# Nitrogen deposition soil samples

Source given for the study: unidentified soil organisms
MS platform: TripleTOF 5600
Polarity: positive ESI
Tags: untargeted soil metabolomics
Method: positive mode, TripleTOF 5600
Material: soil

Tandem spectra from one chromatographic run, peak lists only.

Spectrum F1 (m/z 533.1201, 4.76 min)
213.0516,19  256.0710,100  278.0537,100

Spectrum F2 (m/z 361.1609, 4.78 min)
57.0738,29  93.0675,19  95.0896,56
127.0053,43  168.1137,100  344.2036,72
345.2093,36

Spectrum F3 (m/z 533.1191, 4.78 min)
72.0784,9  86.0947,14  157.1342,10
185.1316,4  185.1575,18  278.0543,88
424.2971,17  533.1161,100

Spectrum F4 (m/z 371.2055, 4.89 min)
73.0475,51  129.0558,4  133.0125,6
147.0642,4  149.0444,6  155.1090,5
250.9674,38  265.0190,10  266.9991,100
281.0497,18  285.0059,5  291.1917,7
326.1607,5  355.0681,51  371.2036,66

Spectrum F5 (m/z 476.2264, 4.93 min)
137.0585,41  147.0453,11  151.0730,8
161.0544,13  179.0703,53  203.0742,22
205.0886,13  215.0632,12  215.0756,5
278.0772,7  307.0958,100  321.1108,9
339.1202,41  357.1378,12  459.2631,9

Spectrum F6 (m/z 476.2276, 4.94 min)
119.0524,7  137.0576,37  147.0455,17
161.0589,6  162.0741,8  165.0628,6
179.0677,32  187.0727,4  203.0702,9
215.0696,41  249.0892,10  307.0957,100
321.1161,20  339.1199,61  357.1218,9
441.1826,83

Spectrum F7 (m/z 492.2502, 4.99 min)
103.0547,6  105.0694,8  131.0481,12
133.0640,15  137.0590,8  147.0448,5
151.0768,6  161.0594,54  163.0743,18
179.0688,21  193.0860,100  199.0750,11
203.0879,5  221.0811,5  259.0969,11
260.0894,4  291.0993,40  323.1276,26
351.1232,37  383.1461,21  415.1813,4

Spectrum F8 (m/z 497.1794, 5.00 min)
91.0571,9  103.0535,9  105.0676,7
133.0666,8  151.0739,14  161.0607,40
163.0773,9  193.0860,100  199.0757,10
497.1736,50

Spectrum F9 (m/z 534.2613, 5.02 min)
111.0434,12  155.0704,17  173.0860,49
175.0776,15  370.0920,8  517.2266,100
534.2681,19

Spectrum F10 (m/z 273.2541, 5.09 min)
84.9574,30  95.0864,48  105.0664,17
228.1914,100

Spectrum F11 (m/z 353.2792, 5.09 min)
105.0707,20  273.1859,65  290.2062,100

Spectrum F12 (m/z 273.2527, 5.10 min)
46.0673,67  93.0722,32  105.0729,68
119.0824,18  228.1941,100
